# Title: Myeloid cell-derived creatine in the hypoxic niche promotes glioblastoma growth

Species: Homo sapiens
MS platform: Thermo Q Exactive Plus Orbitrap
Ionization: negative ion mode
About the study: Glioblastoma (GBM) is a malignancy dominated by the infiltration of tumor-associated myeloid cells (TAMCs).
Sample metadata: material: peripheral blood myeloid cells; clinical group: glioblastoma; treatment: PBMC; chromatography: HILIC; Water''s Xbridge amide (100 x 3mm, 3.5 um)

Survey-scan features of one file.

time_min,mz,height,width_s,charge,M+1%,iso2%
1.63,145.051,2.8e4,137,-,-,-
1.63,99.009,2.2e4,36,-,-,-
1.63,140.047,1.9e4,21,-,-,-
1.66,185.082,2.7e4,53,-,-,-
1.69,156.998,1.3e5,23,-,-,-
1.69,269.212,1.9e4,21,-,-,-
1.72,154.037,6.2e4,151,-,-,-
1.72,119.050,4.1e4,8,-,-,-
1.72,126.056,2.3e4,19,-,-,-
1.75,119.001,1.2e5,46,-,-,-
1.75,68.014,9.4e4,32,-,-,-
1.75,91.030,5.8e4,55,-,-,-
1.75,133.950,2.1e4,21,-,-,-
1.75,155.046,2.0e4,13,-,-,-
1.79,156.984,5.1e4,88,-,-,-
1.79,184.832,2.8e4,15,-,-,-
1.79,86.000,2.4e4,69,-,-,-
1.79,87.020,2.1e4,117,-,-,-
1.79,120.020,2.1e4,27,-,-,-
1.79,181.072,2.0e4,66,-,-,-
1.79,130.041,1.7e4,10,-,-,-
1.79,144.973,1.5e4,25,-,-,-
1.82,141.011,3.5e4,18,-,-,-
1.82,248.973,2.7e4,69,-,-,-
1.82,132.900,2.0e4,17,-,-,-
1.82,335.052,1.9e4,27,-,-,-
1.82,127.040,1.7e4,21,-,-,-
1.82,118.931,1.7e4,25,-,-,-
1.85,119.947,7.8e4,118,-,-,-
1.85,191.108,2.6e4,12,-,-,-
1.85,159.103,2.0e4,10,-,-,-
1.85,65.998,1.9e4,15,-,-,-
1.89,105.019,1.5e5,72,-,-,-
1.89,328.960,2.7e4,42,-,-,-
1.89,190.970,1.8e4,20,-,-,-
1.91,119.030,2.3e5,10,-,-,-
1.91,232.925,2.6e4,44,-,-,-
1.91,299.006,1.7e4,34,-,-,-
1.95,165.067,3.8e4,39,-,-,-
1.95,418.018,2.8e4,77,-,-,-
1.95,131.957,2.1e4,23,-,-,-
1.98,159.066,2.2e4,23,-,-,-
2.01,157.051,1.9e4,23,-,-,-
2.05,114.020,5.9e4,46,-,-,-
2.05,122.025,4.6e4,34,-,-,-
2.05,119.044,3.7e4,57,-,-,-
2.05,157.062,2.5e4,25,-,-,-
2.05,60.030,2.1e4,31,-,-,-
2.05,174.964,1.6e4,16,-,-,-
2.05,104.035,1.6e4,32,-,-,-
2.08,92.928,1.4e5,61,-,-,-
2.08,96.922,3.1e4,31,-,-,-
2.08,214.949,2.3e4,23,-,-,-
2.08,287.912,2.1e4,38,-,-,-
2.08,71.991,1.5e4,27,-,-,-
2.11,198.976,2.9e4,29,-,-,-
2.11,144.046,2.6e4,145,-,-,-
2.11,112.896,2.6e4,68,-,-,-
2.11,129.092,2.0e4,38,-,-,-
2.11,315.254,2.0e4,26,-,-,-
2.11,146.082,1.9e4,37,-,-,-
2.11,242.176,1.8e4,15,-,-,-
2.11,122.042,1.7e4,19,-,-,-
2.11,203.023,1.6e4,10,-,-,-
2.14,119.018,1.6e5,8,-,-,-
2.14,172.830,2.5e4,51,-,-,-
2.14,126.056,2.1e4,18,-,-,-
2.14,312.927,2.1e4,25,-,-,-
2.14,330.956,2.0e4,50,-,-,-
2.14,140.972,1.8e4,51,-,-,-
2.14,319.008,1.2e4,16,-,-,-
2.17,213.015,6.9e4,126,-,-,-
2.17,112.040,5.9e4,80,-,-,-
2.17,119.082,3.2e4,35,-,-,-
2.17,268.901,2.6e4,90,-,-,-
2.17,196.994,2.4e4,19,-,-,-
2.21,119.172,9.4e4,15,-,-,-
2.21,146.025,2.0e4,57,-,-,-
2.21,119.986,1.3e4,21,-,-,-
2.24,305.023,2.6e4,128,-,-,-
2.24,391.978,2.2e4,46,-,-,-
2.27,250.982,1.1e5,118,-,-,-
2.27,156.984,4.9e4,23,-,-,-
2.29,119.031,2.1e5,36,-,-,-
2.29,118.989,3.6e4,19,-,-,-
2.29,74.033,1.7e4,13,-,-,-
2.29,195.906,1.6e4,7,-,-,-
2.33,119.070,1.1e5,28,-,-,-
2.33,193.009,2.1e4,36,-,-,-
2.36,185.082,2.4e4,40,-,-,-
2.36,190.970,2.2e4,21,-,-,-
2.39,92.012,3.2e4,51,-,-,-
2.39,137.892,1.7e4,9,-,-,-
2.43,156.998,1.3e5,30,-,-,-
2.43,126.056,3.3e4,32,-,-,-
2.43,194.989,2.5e4,46,-,-,-
2.43,311.296,1.8e4,32,-,-,-
2.43,140.035,1.8e4,25,-,-,-
2.46,155.083,1.4e4,33,-,-,-
2.48,159.086,2.3e4,13,-,-,-
2.52,115.077,2.9e4,36,-,-,-
2.52,212.929,1.4e4,10,-,-,-
2.55,118.897,6.9e4,13,-,-,-
2.55,196.025,6.7e4,33,-,-,-
2.55,141.022,3.2e4,23,-,-,-
2.55,141.011,3.0e4,29,-,-,-
2.55,320.998,2.8e4,23,-,-,-
2.55,113.027,2.6e4,128,-,-,-
2.55,200.023,1.9e4,8,-,-,-
2.59,119.031,2.1e5,30,-,-,-
2.59,489.278,6.3e4,9,-,-,-
2.59,156.984,5.0e4,28,-,-,-
2.59,298.943,3.8e4,19,-,-,-
2.59,194.956,2.5e4,13,-,-,-
2.59,120.020,1.9e4,25,-,-,-
2.59,61.005,1.3e4,15,-,-,-
2.62,119.031,2.3e5,63,-,-,-
2.62,329.107,6.3e4,7,-,-,-
2.62,118.989,4.2e4,15,-,-,-
2.62,181.072,2.6e4,27,-,-,-
2.62,132.900,2.2e4,34,-,-,-
2.62,327.115,1.6e4,19,-,-,-
2.65,239.067,9.5e4,9,-,-,-
2.65,277.007,2.6e4,74,-,-,-
2.65,328.901,2.4e4,46,-,-,-
2.67,119.000,1.1e5,57,-,-,-
2.67,571.261,8.7e4,8,-,-,-
2.67,105.960,7.8e4,10,-,-,-
2.67,119.050,4.4e4,24,-,-,-
2.67,119.082,3.4e4,17,-,-,-
2.67,156.938,2.7e4,82,-,-,-
2.67,124.052,1.5e4,19,-,-,-
2.71,485.283,8.6e4,6,-,-,-
2.71,266.889,8.2e4,8,-,-,-
2.71,220.942,6.0e4,8,-,-,-
2.71,310.839,5.7e4,8,-,-,-
2.71,119.021,4.3e4,15,-,-,-
2.71,149.061,2.6e4,80,-,-,-
2.71,136.040,2.4e4,30,-,-,-
2.71,60.005,2.2e4,88,-,-,-
2.71,182.835,2.1e4,19,-,-,-
2.71,256.966,2.0e4,46,-,-,-
2.71,240.081,1.5e4,19,-,-,-
2.74,797.118,1.5e5,8,-,-,-
2.74,231.033,1.5e5,6,-,-,-
2.74,485.069,1.4e5,8,-,-,-
2.74,319.159,1.1e5,8,-,-,-
2.74,99.008,2.0e4,40,-,-,-
2.74,214.950,1.8e4,23,-,-,-
2.77,91.030,7.1e4,28,-,-,-
2.81,628.327,5.2e4,7,-,-,-
2.84,240.059,1.8e5,7,-,-,-
2.84,223.028,1.6e5,9,-,-,-
2.84,241.057,1.4e5,7,-,-,-
2.84,564.346,9.7e4,9,-,-,-
2.84,167.038,5.0e4,9,-,-,-
2.84,141.924,4.7e4,17,-,-,-
2.84,119.043,4.2e4,7,-,-,-
2.84,160.936,2.2e4,17,-,-,-
2.87,225.062,2.2e5,9,-,-,-
2.87,166.041,1.0e5,5,-,-,-
2.90,221.155,2.6e5,7,-,-,-
2.90,82.030,7.4e4,163,-,-,-
2.93,417.251,1.4e5,9,-,-,-
2.93,119.070,1.1e5,51,-,-,-
2.93,136.892,1.1e5,64,-,-,-
2.96,90.028,1.2e5,47,-,-,-
2.96,137.024,1.0e5,9,-,-,-
2.96,158.995,8.5e4,61,-,-,-
2.99,119.050,6.4e4,34,-,-,-
3.02,60.020,9.3e4,15,-,-,-
3.05,339.254,2.5e5,6,-,-,-
3.05,341.270,2.2e5,6,-,-,-
3.05,270.026,9.9e4,6,-,-,-
3.05,215.015,9.4e4,6,-,-,-
3.05,193.087,7.8e4,8,-,-,-
3.08,351.222,1.2e5,6,-,-,-
3.08,239.129,1.2e5,10,-,-,-
3.08,68.014,1.2e5,133,-,-,-
3.08,135.971,1.1e5,6,-,-,-
3.08,171.103,1.0e5,8,-,-,-
3.08,109.004,7.6e4,11,-,-,-
3.08,94.925,7.5e4,30,-,-,-
3.08,125.036,4.6e4,34,-,-,-
3.12,173.004,2.0e5,13,-,-,-
3.12,337.236,1.8e5,8,-,-,-
3.12,156.998,1.3e5,34,-,-,-
3.12,187.098,7.4e4,11,-,-,-
3.15,96.970,1.6e5,11,-,-,-
3.15,84.009,9.5e4,13,-,-,-
3.15,175.001,7.2e4,13,-,-,-
3.15,149.061,6.3e4,15,-,-,-
3.15,123.056,4.3e4,30,-,-,-
3.15,129.039,3.9e4,17,-,-,-
3.15,209.934,2.7e4,7,-,-,-
3.18,138.020,2.5e5,7,-,-,-
3.18,225.062,1.6e5,7,-,-,-
3.18,135.045,1.4e5,17,-,-,-
3.18,119.172,1.3e5,30,-,-,-
3.18,225.124,1.0e5,7,-,-,-
3.18,143.021,4.5e4,7,-,-,-
3.21,144.046,2.5e5,9,-,-,-
3.21,461.182,2.1e5,9,1,23,-
3.21,225.186,1.5e5,7,-,-,-
3.21,269.131,6.4e4,7,-,-,-
3.21,119.081,3.4e4,30,-,-,-
3.21,66.010,2.8e4,55,-,-,-
3.24,251.021,1.9e5,19,-,-,-
3.24,151.040,8.9e4,15,-,-,-
3.24,213.186,6.5e4,11,-,-,-
3.24,319.047,5.5e4,21,-,-,-
3.24,91.030,5.4e4,21,-,-,-
3.24,197.963,5.0e4,11,-,-,-
3.24,321.244,3.7e4,11,-,-,-
3.24,197.018,3.4e4,11,-,-,-
3.24,177.041,3.2e4,28,-,-,-
3.24,119.024,3.1e4,19,-,-,-
3.27,119.030,2.2e5,27,-,-,-
3.27,105.019,1.6e5,30,-,-,-
3.27,60.018,1.4e5,15,-,-,-
3.27,286.951,1.0e5,11,-,-,-
3.27,208.974,9.7e4,13,-,-,-
3.27,152.978,6.4e4,7,-,-,-
3.27,170.944,5.6e4,9,-,-,-
3.27,99.007,4.8e4,23,-,-,-
3.27,87.045,4.2e4,17,-,-,-
3.27,212.961,4.1e4,11,-,-,-
3.27,336.971,3.0e4,28,-,-,-
3.30,112.989,2.1e5,11,-,-,-
3.30,299.259,2.0e5,10,-,-,-
3.30,319.228,1.5e5,8,-,-,-
3.30,174.986,9.2e4,15,-,-,-
3.30,141.019,6.3e4,13,-,-,-
3.30,278.854,5.8e4,8,-,-,-
3.30,112.942,4.7e4,11,-,-,-
3.30,146.025,3.6e4,23,-,-,-
3.30,87.020,1.9e4,7,-,-,-
3.34,240.898,2.4e5,9,-,-,-
3.34,298.951,1.7e5,9,-,-,-
3.34,262.880,1.6e5,8,-,-,-
3.34,269.212,1.1e5,13,-,-,-
3.34,113.112,6.2e4,11,-,-,-
3.34,470.997,6.0e4,8,-,-,-
3.34,318.738,5.7e4,11,-,-,-
3.34,197.155,3.0e4,11,-,-,-
3.37,312.871,1.7e5,8,-,-,-
3.37,316.739,1.3e5,9,-,-,-
3.37,300.871,8.6e4,11,-,-,-
3.37,109.041,6.9e4,35,-,-,-
3.37,502.157,4.9e4,10,-,-,-
3.37,143.035,2.9e4,17,-,-,-
3.40,126.909,1.2e5,15,-,-,-
3.40,188.906,9.2e4,10,-,-,-
3.40,119.050,4.8e4,23,-,-,-
3.40,126.867,4.6e4,8,-,-,-
3.40,136.040,3.5e4,17,-,-,-
3.40,74.033,2.3e4,17,-,-,-
3.43,119.000,1.1e5,91,-,-,-
3.43,96.009,6.0e4,35,-,-,-
3.43,224.803,3.5e4,10,-,-,-
3.43,117.056,3.3e4,30,-,-,-
3.43,120.041,2.5e4,13,-,-,-
3.43,60.004,2.3e4,68,-,-,-
3.43,130.042,2.2e4,14,-,-,-
3.43,135.921,1.9e4,19,-,-,-
3.46,203.002,9.3e4,8,-,-,-
3.46,286.912,7.7e4,10,-,-,-
3.46,133.992,3.9e4,13,-,-,-
3.46,95.025,3.7e4,12,-,-,-
3.46,217.011,2.7e4,10,-,-,-
3.50,271.228,1.5e5,13,1,16,-
3.50,852.619,1.5e5,6,-,-,-
3.50,196.025,8.1e4,33,-,-,-
3.50,437.241,7.9e4,13,-,-,-
3.50,412.219,5.7e4,13,-,-,-
3.50,279.197,5.5e4,12,-,-,-
3.50,119.020,3.9e4,25,-,-,-
3.50,99.020,3.9e4,72,-,-,-
3.50,458.278,3.3e4,11,-,-,-
3.50,181.035,3.2e4,12,-,-,-
3.50,136.999,2.4e4,17,-,-,-
3.50,337.239,2.1e4,11,-,-,-
3.50,72.993,1.7e4,17,-,-,-
3.53,293.176,2.6e5,8,-,-,-
3.53,119.031,2.2e5,23,-,-,-
3.53,868.613,2.1e5,8,1,48,-
3.53,864.583,1.6e5,6,1,69,-
3.53,826.601,1.5e5,9,1,55,22
3.53,171.066,1.2e5,13,-,-,-
3.53,197.049,8.6e4,21,-,-,-
3.53,420.251,6.0e4,13,-,-,-
3.53,160.935,2.8e4,9,-,-,-
3.53,117.929,2.6e4,11,-,-,-
3.53,173.082,2.4e4,13,-,-,-
3.56,84.009,2.1e5,31,-,-,-
3.56,311.223,2.0e5,11,-,-,-
3.56,139.007,1.2e5,7,-,-,-
3.56,115.004,1.1e5,11,-,-,-
3.56,98.967,9.8e4,33,-,-,-
3.56,347.200,7.0e4,7,-,-,-
3.56,152.986,3.9e4,7,-,-,-
3.56,126.056,3.1e4,13,-,-,-
3.56,145.051,2.4e4,13,-,-,-
3.59,844.613,1.7e5,7,-,-,-
3.59,410.222,1.5e5,19,-,-,-
3.59,241.181,6.7e4,9,-,-,-
3.59,157.087,5.6e4,15,-,-,-
3.59,86.025,4.4e4,25,-,-,-
3.59,277.007,3.1e4,11,-,-,-
3.59,118.030,2.3e4,11,-,-,-
3.59,148.044,1.9e4,11,-,-,-
3.62,818.595,2.5e5,8,-,-,-
3.62,119.031,2.2e5,36,-,-,-
3.62,175.001,1.3e5,33,-,-,-
3.62,101.061,7.5e4,19,-,-,-
3.62,301.052,5.8e4,31,-,-,-
3.62,140.986,3.4e4,28,-,-,-
3.65,196.995,1.4e5,8,-,-,-
3.65,159.066,1.0e5,10,-,-,-
3.65,115.077,6.1e4,14,-,-,-
3.65,243.027,5.3e4,29,-,-,-
3.65,119.026,5.1e4,27,-,-,-
3.65,156.984,4.8e4,29,-,-,-
3.69,187.134,2.4e5,10,-,-,-
3.69,201.150,2.2e5,10,-,-,-
3.69,124.040,1.6e5,10,-,-,-
3.69,156.998,1.3e5,31,-,-,-
3.69,213.150,1.1e5,6,-,-,-
3.69,155.072,8.2e4,10,-,-,-
3.69,313.239,8.1e4,10,-,-,-
3.69,194.906,6.7e4,10,-,-,-
3.69,180.042,5.7e4,75,-,-,-
3.69,111.009,5.0e4,12,-,-,-
3.69,352.945,3.8e4,44,-,-,-
3.69,131.071,3.7e4,21,-,-,-
3.72,119.017,2.3e5,123,-,-,-
3.72,286.912,1.2e5,17,-,-,-
3.72,112.999,7.2e4,44,-,-,-
3.72,230.924,6.4e4,17,-,-,-
3.72,159.992,4.8e4,15,-,-,-
3.72,217.011,4.7e4,36,-,-,-
3.72,92.012,4.5e4,29,-,-,-
3.72,328.900,4.5e4,16,-,-,-
3.75,210.932,1.7e5,35,-,-,-
3.75,172.958,7.2e4,40,-,-,-
3.75,163.966,4.0e4,44,-,-,-
3.79,82.954,2.1e5,14,-,-,-
3.79,105.019,2.0e5,75,-,-,-
3.79,113.055,7.1e4,53,-,-,-
3.79,166.023,3.9e4,40,-,-,-
3.79,118.988,3.7e4,42,-,-,-
3.79,117.929,2.2e4,8,-,-,-
3.82,116.929,1.7e5,33,-,-,-
3.82,209.934,5.1e4,33,-,-,-
3.85,208.986,1.3e5,15,-,-,-
3.85,250.982,8.5e4,21,-,-,-
3.85,233.030,2.6e4,11,-,-,-
3.85,336.971,2.3e4,11,-,-,-
3.88,156.998,1.3e5,27,-,-,-
3.88,158.939,1.2e5,33,-,-,-
3.88,213.015,6.3e4,25,-,-,-
3.88,210.983,4.3e4,13,-,-,-
3.88,140.986,4.3e4,8,-,-,-
3.88,145.051,4.2e4,15,-,-,-
3.88,100.004,3.8e4,17,-,-,-
3.88,141.092,3.2e4,13,-,-,-
3.88,72.993,3.2e4,17,-,-,-
3.88,190.971,2.5e4,27,-,-,-
3.91,119.042,7.1e4,203,-,-,-
3.91,119.050,5.8e4,38,-,-,-
3.91,182.046,4.4e4,8,-,-,-
3.91,118.989,3.7e4,13,-,-,-
3.91,128.072,3.6e4,55,-,-,-
3.91,171.067,2.9e4,15,-,-,-
3.91,119.045,2.7e4,19,-,-,-
3.94,173.118,1.7e5,6,-,-,-
3.94,187.134,1.5e5,11,-,-,-
3.94,185.082,1.2e5,7,-,-,-
3.94,215.015,9.2e4,11,-,-,-
3.94,185.118,8.8e4,9,-,-,-
3.94,357.156,5.2e4,11,-,-,-
3.94,267.091,4.9e4,44,-,-,-
3.94,89.996,2.8e4,59,-,-,-
3.94,194.989,2.7e4,23,-,-,-
3.94,269.212,2.6e4,36,-,-,-
3.94,215.165,2.5e4,8,-,-,-
3.98,437.241,1.3e5,8,-,-,-
3.98,157.051,7.4e4,10,-,-,-
3.98,113.036,4.1e4,163,-,-,-
3.98,241.217,3.1e4,34,-,-,-
3.98,86.000,2.6e4,26,-,-,-
4.01,554.348,2.4e5,8,1,21,-
4.01,171.103,8.2e4,62,-,-,-
4.01,154.037,6.2e4,26,-,-,-
4.01,220.996,2.3e4,17,-,-,-
4.04,135.921,1.3e5,21,-,-,-
4.04,165.056,8.1e4,11,-,-,-
4.04,95.025,7.0e4,17,-,-,-
4.04,391.286,5.7e4,11,-,-,-
4.04,451.307,5.1e4,9,-,-,-
